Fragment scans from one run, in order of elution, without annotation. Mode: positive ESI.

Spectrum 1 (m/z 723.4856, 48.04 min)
strong (>30%): 664.4637 540.4734 184.0729
medium (5-30%): 309.2766 186.0779 185.0766 146.9813
weak (<5%): 622.3729 350.8563 340.3220 328.8892 241.7691 133.0852

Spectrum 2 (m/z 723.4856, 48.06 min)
strong (>30%): 664.5665
medium (5-30%): 706.5663 705.5588 665.5153 184.1004
weak (<5%): 540.4979 538.4627 364.4418

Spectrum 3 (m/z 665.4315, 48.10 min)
strong (>30%): 647.4210 591.3583 535.2948
medium (5-30%): 665.4332 609.3720 553.2981 497.2979 497.2387 496.2736 495.2654 479.2330 419.3976 207.1370 184.0730 149.0591
weak (<5%): 632.2222 552.3469 541.4720 450.7034 439.1983 416.4084 363.1688 338.4039 191.1058 185.0782

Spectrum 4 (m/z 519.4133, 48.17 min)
strong (>30%): 501.4866 463.3795
medium (5-30%): 502.4836 483.5844 461.5509 459.4681
weak (<5%): 475.4796 474.5410 407.3270 363.2734 123.1330

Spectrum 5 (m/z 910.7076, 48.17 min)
strong (>30%): 311.2935 283.2622 283.0182 255.2315
medium (5-30%): 650.5184 628.5334 284.0219 227.1992 184.0730 133.0852
weak (<5%): 666.3940 453.7383 341.3056 290.2438 265.0063 140.8897 111.0427 95.0857

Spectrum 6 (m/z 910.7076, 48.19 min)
strong (>30%): 880.5129 651.6271 650.5401 311.2723 283.1580
medium (5-30%): 902.2264 894.2225 893.5855 881.2001 875.7649 649.4827 629.5167 628.4866 284.1316 255.2141
weak (<5%): 892.5738 871.3424 827.4123 744.6639 669.6613 625.6647 605.7400 312.1920

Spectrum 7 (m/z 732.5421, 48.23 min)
strong (>30%): 184.0405
medium (5-30%): 715.4618 255.2476 227.1870 186.0272 185.0397

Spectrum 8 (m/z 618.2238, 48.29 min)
strong (>30%): 600.5831 599.6086
medium (5-30%): 601.5822 586.6185 582.6959 581.4531 573.4965 571.5767 562.5765 561.5226 560.4974 559.5767 558.4957 543.5621 506.6115 503.4399 341.3271 279.3362
weak (<5%): 583.4040 530.5645 495.4272 447.1691 420.2754 355.2148 342.3777 340.3658 335.3795 321.2924 194.1888 151.1210

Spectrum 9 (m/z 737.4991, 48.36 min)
strong (>30%): 256.2347 255.2314 228.2035 227.2001
medium (5-30%): 283.2620 199.1695 184.0730
weak (<5%): 309.2777 185.0769

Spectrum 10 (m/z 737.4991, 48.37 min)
strong (>30%): 255.2235 227.1961
medium (5-30%): 720.6302 719.4999 596.5835 552.5358 283.3242 256.2421 228.2003 184.0484
weak (<5%): 661.5674 551.5945 199.2548

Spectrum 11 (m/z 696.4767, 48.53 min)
strong (>30%): 679.4316 648.4545
medium (5-30%): 640.4371
weak (<5%): 680.1090

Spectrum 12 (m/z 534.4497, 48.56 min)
strong (>30%): 517.5027 516.5269 479.2691
medium (5-30%): 525.8152 518.2791 502.5289 498.5811 490.5566 488.5663 478.3559 476.3902 475.4642 474.4718 471.3506 447.4499 423.2863 348.4039 228.2757
weak (<5%): 499.4770 492.5787 489.7914 480.2751 460.5324 434.3953 422.1539 404.3076 364.4074 308.3724 292.1783 137.0429 123.1162

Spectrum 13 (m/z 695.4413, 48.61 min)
strong (>30%): 639.3792 583.3162 527.2532 184.0729
medium (5-30%): 695.4460 647.4211 591.3586 535.2948 186.0773 185.0764
weak (<5%): 509.2426 495.2637 459.2644 187.0807

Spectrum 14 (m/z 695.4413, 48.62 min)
strong (>30%): 647.4987 639.4445
medium (5-30%): 677.5085 621.4995 583.3063
weak (<5%): 355.3938 184.0730

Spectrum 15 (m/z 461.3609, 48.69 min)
strong (>30%): 307.1367 303.1630 289.1162 155.1048 141.1329 99.0880 85.0867
medium (5-30%): 321.1746 149.0183 113.1400 83.0754
weak (<5%): 443.4288

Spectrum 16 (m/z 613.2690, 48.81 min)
strong (>30%): 596.2313 239.2062
medium (5-30%): 595.6072 594.4304 340.0134

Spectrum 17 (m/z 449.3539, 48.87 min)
strong (>30%): 431.4438 291.1475 290.1802 289.1501 142.1583 141.1429 85.1098
medium (5-30%): 413.5049 407.4777 393.4109 391.3274 375.4196 309.2363 308.2051 307.1470 151.1290 150.0829 149.0752 123.0743 100.0984 99.1069 86.0879
weak (<5%): 432.4263 430.3125 347.4012 337.0734 323.3417 207.2634 137.1506 113.0848

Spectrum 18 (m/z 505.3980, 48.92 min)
strong (>30%): 487.4425 449.4129
medium (5-30%): 496.9034 488.9534 473.4201 469.4969 459.5092 448.3226 447.3434
weak (<5%): 475.6619 463.4949 445.3163 252.3045 209.2373 203.2059

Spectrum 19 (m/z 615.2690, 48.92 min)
strong (>30%): 598.3299
medium (5-30%): 597.6934 596.8723 342.0481 240.2185 239.2490
weak (<5%): 559.6867 341.1281

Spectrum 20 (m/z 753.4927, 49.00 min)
strong (>30%): 694.4484 570.4551 569.4531 184.0728 146.9814
medium (5-30%): 693.4427 548.4736 547.4736 309.2759 185.0762
weak (<5%): 656.4556 269.2494

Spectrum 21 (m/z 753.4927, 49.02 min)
strong (>30%): 694.5071 693.5287
medium (5-30%): 736.4375 735.7065 612.6104 570.5244 569.5163 184.0875
weak (<5%): 695.5892 379.2790

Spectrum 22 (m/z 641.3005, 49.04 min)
strong (>30%): 624.4957 623.6201 585.4321
medium (5-30%): 622.6997 596.5077 583.6537 565.4992 529.3547 341.3612 340.0128
weak (<5%): 605.5391 595.6272 581.5629 539.5753 511.3598 355.4120 354.3559

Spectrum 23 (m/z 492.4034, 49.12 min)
strong (>30%): 447.3313
medium (5-30%): 474.4827 437.1075

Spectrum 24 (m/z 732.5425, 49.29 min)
strong (>30%): 184.0525
medium (5-30%): 186.0335 185.0382

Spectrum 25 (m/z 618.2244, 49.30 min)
strong (>30%): 600.6029 599.5540
medium (5-30%): 601.4656 588.7514 582.6837 581.5779 573.2020 560.5891 559.5799 558.5529 506.3985 381.2959 377.3805 341.4058 279.3188 151.1417
weak (<5%): 574.8157 571.7045 562.4778 555.5478 543.6536 503.5046 477.6927 469.7630 467.4263 461.5549 421.4168 392.4803 349.2056 348.2701 342.3515 335.2956 307.3584 283.2723 280.2006 264.9212

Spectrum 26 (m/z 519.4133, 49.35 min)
strong (>30%): 501.4846
medium (5-30%): 502.4331 483.5502 463.3861 461.4772
weak (<5%): 477.2911 462.3704 459.4098 432.3449 421.4243 393.2896 377.4615 349.4190 193.1409 151.0630 109.1466

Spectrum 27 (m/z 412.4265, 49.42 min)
strong (>30%): 394.4034 301.1402
medium (5-30%): 356.3895 338.3418 310.3093 90.0545
weak (<5%): 384.4121 352.3615 300.3260 189.0153 171.0054

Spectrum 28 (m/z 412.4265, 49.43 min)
strong (>30%): 394.4051
medium (5-30%): 395.3801 377.3955 356.3851 338.2928
weak (<5%): 352.3888 301.2718

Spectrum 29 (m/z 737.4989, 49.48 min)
strong (>30%): 596.5909 552.5465 483.5071
medium (5-30%): 720.6491 719.7462 718.5020 681.5432 679.6013 678.6819 661.6148 639.6353 595.6204 551.5155 482.4545 475.4234 311.3223 184.1531
weak (<5%): 728.0772 722.6138 678.0635 607.5723 379.4255

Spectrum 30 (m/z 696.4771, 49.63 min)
strong (>30%): 640.3832 584.3204 536.2999 528.2572 364.1745 363.1712 221.1529
medium (5-30%): 662.4417 650.0224 648.4265 639.3821 623.3848 592.3609 583.3173 567.3268 556.3249 527.2534 511.2604 510.2482 500.2708 495.2587 480.2369 479.2368 476.2983 472.1956 471.1914 420.2375 419.2347 309.2776 308.1103 307.1084 281.2463 222.1573 186.0774 185.0756 184.0730

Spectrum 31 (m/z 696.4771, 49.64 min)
strong (>30%): 679.4775 640.4216
medium (5-30%): 678.5925 648.4685 639.4404
weak (<5%): 680.1098 633.5303 584.3183 476.2932

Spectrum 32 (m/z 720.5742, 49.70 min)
strong (>30%): 184.0620
medium (5-30%): 702.5339 185.0430

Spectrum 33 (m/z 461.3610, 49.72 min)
strong (>30%): 303.1299 289.1591 155.1173 141.0932 99.1105 85.1028
medium (5-30%): 445.0695 321.2849 307.1740 149.0994 83.0765

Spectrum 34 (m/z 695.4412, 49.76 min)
strong (>30%): 639.3796 583.3174 527.2542 471.1920 363.1712 221.1532 184.0732
medium (5-30%): 695.4388 647.4213 591.3583 555.3211 536.3034 535.2954 509.2430 499.2600 495.2628 480.2399 479.2335 459.2651 453.1826 419.2341 403.2039 347.1751 309.2786 307.1087 256.2348 227.2010 193.1583 186.0773 185.0765 179.1430
weak (<5%): 439.2011 418.2223 255.2294 237.1472 228.2013

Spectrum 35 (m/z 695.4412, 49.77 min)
strong (>30%): 647.4949 639.4343
medium (5-30%): 677.4763 583.3827 475.2820 419.2633
weak (<5%): 621.5303

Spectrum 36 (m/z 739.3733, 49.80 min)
strong (>30%): 648.4249 598.4918 211.0358 184.0730 155.0102
medium (5-30%): 647.4261 620.2191 616.5754 484.0095 405.3060 401.2448 312.2546 311.2564 265.2524 206.1437 185.0757 121.1013 97.0988

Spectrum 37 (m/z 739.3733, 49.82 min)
strong (>30%): 722.3514
medium (5-30%): 721.5792 648.4415 598.4911
weak (<5%): 365.3361

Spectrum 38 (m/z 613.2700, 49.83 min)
strong (>30%): 596.0785 239.2052
medium (5-30%): 594.5768 557.3770 339.9732 327.3131
weak (<5%): 556.6012

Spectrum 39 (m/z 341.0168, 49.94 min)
strong (>30%): 341.0170
medium (5-30%): 324.9858
weak (<5%): 326.9655

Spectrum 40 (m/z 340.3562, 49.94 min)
strong (>30%): 340.3567
medium (5-30%): 324.9857
weak (<5%): 326.9647 276.0419

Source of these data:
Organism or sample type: Homo sapiens
Instrument: LTQ Orbitrap Velos
Run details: time: 0 h; material: primary human microvascular endothelial cells; treatment: icMERS-CoV infection; extract: MPLEx chloroform phase (lipids); method: lipidomics, positive mode, HSS T3 column, LTQ Orbitrap Velos
Study: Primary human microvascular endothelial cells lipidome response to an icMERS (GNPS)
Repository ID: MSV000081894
